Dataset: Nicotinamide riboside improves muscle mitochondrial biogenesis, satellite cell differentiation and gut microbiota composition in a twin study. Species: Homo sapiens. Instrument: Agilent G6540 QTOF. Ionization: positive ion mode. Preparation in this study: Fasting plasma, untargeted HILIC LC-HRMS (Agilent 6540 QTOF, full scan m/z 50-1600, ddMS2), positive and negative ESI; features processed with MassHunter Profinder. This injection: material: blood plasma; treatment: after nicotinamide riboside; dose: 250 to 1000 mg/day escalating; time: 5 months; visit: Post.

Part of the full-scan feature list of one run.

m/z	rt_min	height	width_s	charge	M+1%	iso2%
200.167	0.37	6.1e2	7	-	-	-
337.144	0.37	5.1e2	4	-	-	-
304.891	0.37	4.2e2	6	-	-	-
283.173	0.37	4.2e2	7	-	-	-
547.397	0.37	3.5e2	9	-	-	-
156.113	0.38	5.4e2	7	-	-	-
498.411	0.38	4.9e2	4	-	-	-
88.932	0.38	4.5e2	7	-	-	-
279.158	0.38	4.4e2	9	-	-	-
261.890	0.38	4.1e2	6	-	-	-
144.138	0.38	3.5e2	6	-	-	-
167.116	0.39	6.5e2	5	-	-	-
392.247	0.39	4.3e2	5	-	-	-
141.101	0.39	4.1e2	6	-	-	-
410.352	0.47	7.5e2	5	-	-	-
183.103	0.50	7.3e2	4	-	-	-
134.097	0.50	6.2e2	7	-	-	-
117.102	0.53	7.3e2	13	-	-	-
782.386	0.53	6.2e2	3	-	-	-
366.373	0.53	5.6e2	19	-	-	-
87.924	0.54	7.5e2	12	-	-	-
1200.596	0.54	7.4e2	3	-	-	-
594.311	0.54	7.1e2	4	-	-	-
928.466	0.54	6.7e2	6	-	-	-
1026.508	0.54	6.7e2	4	-	-	-
972.490	0.54	6.0e2	5	-	-	-
510.255	0.55	7.0e2	3	-	-	-
72.044	0.55	6.8e2	20	-	-	-
498.803	0.55	6.8e2	7	-	-	-
92.933	0.55	6.3e2	16	-	-	-
155.116	0.55	6.1e2	6	-	-	-
675.675	0.55	5.4e2	8	-	-	-
429.341	0.55	4.7e2	3	-	-	-
956.477	0.55	4.5e2	8	-	-	-
784.393	0.56	7.4e2	5	-	-	-
125.090	0.56	6.4e2	8	-	-	-
1156.572	0.56	5.7e2	3	-	-	-
208.168	0.56	5.7e2	7	-	-	-
804.401	0.56	5.2e2	3	-	-	-
89.060	0.56	4.7e2	5	-	-	-
770.380	0.57	7.5e2	6	-	-	-
214.253	0.57	6.7e2	4	-	-	-
396.355	0.57	5.6e2	10	-	-	-
1086.534	0.57	5.5e2	4	-	-	-
79.989	0.58	6.2e2	13	-	-	-
410.346	0.58	5.7e2	8	-	-	-
347.314	0.58	5.1e2	7	-	-	-
914.463	0.58	4.6e2	6	-	-	-
869.432	0.60	7.2e2	3	-	-	-
322.282	0.61	6.3e2	6	-	-	-
243.207	0.61	6.1e2	29	-	-	-
337.145	0.61	6.1e2	8	-	-	-
1143.560	0.61	5.1e2	5	-	-	-
934.476	0.61	5.0e2	5	-	-	-
1102.545	0.61	3.7e2	4	-	-	-
428.378	0.62	7.1e2	11	-	-	-
999.500	0.62	4.3e2	3	-	-	-
709.504	0.62	4.0e2	6	-	-	-
125.070	0.62	3.4e2	8	-	-	-
381.341	0.63	7.1e2	20	-	-	-
195.185	0.63	6.7e2	17	-	-	-
319.283	0.63	5.6e2	12	-	-	-
304.891	0.63	5.0e2	7	-	-	-
429.339	0.63	3.4e2	9	-	-	-
206.190	0.64	5.7e2	18	-	-	-
246.862	0.64	4.8e2	4	-	-	-
606.390	0.64	3.4e2	6	-	-	-
184.206	0.65	7.4e2	3	-	-	-
230.172	0.65	6.9e2	7	-	-	-
272.231	0.65	6.7e2	4	-	-	-
90.902	0.65	6.3e2	15	-	-	-
503.887	0.65	5.5e2	4	-	-	-
277.858	0.65	5.4e2	5	-	-	-
440.382	0.65	4.8e2	4	-	-	-
355.876	0.65	4.6e2	7	-	-	-
629.500	0.66	7.2e2	7	-	-	-
422.348	0.66	6.9e2	11	-	-	-
454.371	0.66	6.7e2	4	-	-	-
213.140	0.66	6.5e2	6	-	-	-
184.933	0.66	6.3e2	8	-	-	-
209.165	0.66	6.1e2	7	-	-	-
746.561	0.66	5.6e2	15	-	-	-
283.172	0.66	5.4e2	7	-	-	-
466.374	0.66	5.1e2	10	-	-	-
157.170	0.66	5.0e2	3	-	-	-
167.153	0.66	3.4e2	4	-	-	-
517.900	0.67	7.0e2	4	2	69	-
147.984	0.67	6.4e2	26	-	-	-
786.500	0.67	6.4e2	5	-	-	-
324.275	0.67	5.8e2	6	-	-	-
172.168	0.67	5.5e2	6	-	-	-
307.248	0.67	5.2e2	4	-	-	-
173.957	0.67	3.6e2	4	-	-	-
475.140	0.68	7.2e2	4	-	-	-
171.151	0.68	6.1e2	7	-	-	-
372.276	0.68	5.9e2	10	-	-	-
181.170	0.68	5.3e2	15	-	-	-
716.552	0.68	3.4e2	6	-	-	-
156.112	0.69	7.7e2	13	-	-	-
242.223	0.69	7.7e2	10	-	-	-
214.181	0.69	7.2e2	12	-	-	-
236.938	0.69	6.6e2	9	-	-	-
170.130	0.69	4.1e2	6	-	-	-
528.425	0.69	4.0e2	7	-	-	-
312.158	0.69	3.8e2	6	-	-	-
396.329	0.70	5.1e2	10	-	-	-
440.375	0.70	5.0e2	4	-	-	-
319.287	0.70	4.5e2	10	-	-	-
334.307	0.70	4.4e2	18	-	-	-
392.291	0.70	4.2e2	8	-	-	-
392.242	0.70	3.6e2	9	-	-	-
201.100	0.71	7.8e2	2	-	-	-
363.310	0.71	7.5e2	25	-	-	-
149.023	0.71	3.6e2	10	-	-	-
237.170	0.71	3.6e2	7	-	-	-
352.312	0.72	7.5e2	7	-	-	-
289.292	0.72	6.4e2	12	-	-	-
538.538	0.72	6.4e2	30	-	-	-
422.350	0.72	5.2e2	4	-	-	-
319.220	0.72	4.8e2	6	-	-	-
216.195	0.72	4.5e2	10	-	-	-
170.961	0.72	4.1e2	8	-	-	-
153.104	0.72	4.0e2	10	-	-	-
406.203	0.72	3.7e2	6	-	-	-
645.496	0.72	3.3e2	6	-	-	-
244.224	0.73	5.8e2	3	-	-	-
327.206	0.73	4.6e2	7	-	-	-
223.098	0.73	4.3e2	5	-	-	-
123.055	0.73	4.0e2	6	-	-	-
262.252	0.74	7.1e2	18	-	-	-
172.099	0.74	5.6e2	5	-	-	-
356.078	0.74	5.0e2	14	-	-	-
107.070	0.74	3.9e2	7	-	-	-
347.317	0.75	6.5e2	8	-	-	-
223.988	0.75	5.0e2	9	-	-	-
153.139	0.75	4.5e2	10	-	-	-
294.252	0.75	3.9e2	15	-	-	-
547.401	0.75	3.7e2	4	-	-	-
133.927	0.76	6.2e2	23	-	-	-
213.197	0.76	5.7e2	8	-	-	-
158.961	0.76	5.1e2	14	-	-	-
236.941	0.76	5.0e2	4	-	-	-
257.179	0.76	4.7e2	5	-	-	-
210.134	0.76	4.4e2	2	-	-	-
542.433	0.76	4.1e2	9	-	-	-
224.178	0.76	4.0e2	3	-	-	-
242.220	0.77	6.6e2	5	-	-	-
88.932	0.77	5.2e2	5	-	-	-
302.917	0.77	4.9e2	7	-	-	-
453.348	0.77	4.8e2	4	-	-	-
184.934	0.77	4.5e2	9	-	-	-
144.138	0.77	4.2e2	17	-	-	-
566.568	0.77	3.7e2	18	-	-	-
311.185	0.77	3.6e2	4	-	-	-
257.225	0.78	7.3e2	8	-	-	-
142.159	0.78	7.0e2	4	-	-	-
629.505	0.78	5.0e2	15	-	-	-
320.172	0.78	4.0e2	3	-	-	-
383.399	0.78	3.5e2	9	-	-	-
223.155	0.78	3.5e2	5	-	-	-
186.931	0.78	3.4e2	6	-	-	-
372.277	0.79	4.6e2	4	-	-	-
244.264	0.79	4.3e2	12	-	-	-
369.349	0.79	4.0e2	7	-	-	-
308.854	0.79	3.7e2	8	-	-	-
616.483	0.79	3.5e2	5	-	-	-
498.400	0.80	6.0e2	4	-	-	-
209.165	0.80	5.0e2	5	-	-	-
111.055	0.80	4.7e2	6	-	-	-
200.165	0.80	4.6e2	30	-	-	-
298.047	0.80	4.1e2	7	-	-	-
396.335	0.80	3.8e2	4	-	-	-
198.186	0.80	3.4e2	7	-	-	-
208.170	0.81	5.7e2	11	-	-	-
178.122	0.81	5.3e2	6	-	-	-
257.222	0.81	4.6e2	5	-	-	-
298.187	0.81	4.5e2	4	-	-	-
167.117	0.81	4.2e2	6	-	-	-
155.118	0.82	6.7e2	15	-	-	-
62.929	0.82	6.6e2	11	-	-	-
403.093	0.82	6.2e2	4	-	-	-
337.322	0.82	4.7e2	17	-	-	-
352.323	0.82	4.4e2	7	-	-	-
238.193	0.82	3.9e2	7	-	-	-
585.473	0.82	3.8e2	4	-	-	-
126.110	0.82	3.7e2	3	-	-	-
406.207	0.83	4.0e2	4	-	-	-
417.107	0.84	7.1e2	3	-	-	-
242.225	0.84	6.2e2	7	-	-	-
280.238	0.84	5.7e2	7	-	-	-
213.193	0.84	5.0e2	3	-	-	-
125.071	0.84	4.7e2	7	-	-	-
310.132	0.84	4.6e2	13	-	-	-
64.016	0.84	4.5e2	16	-	-	-
364.305	0.85	7.1e2	8	-	-	-
363.313	0.85	6.5e2	6	-	-	-
396.902	0.85	5.6e2	21	-	-	-
419.777	0.85	4.0e2	4	-	-	-
209.137	0.85	3.9e2	5	-	-	-
100.112	0.85	3.5e2	4	-	-	-
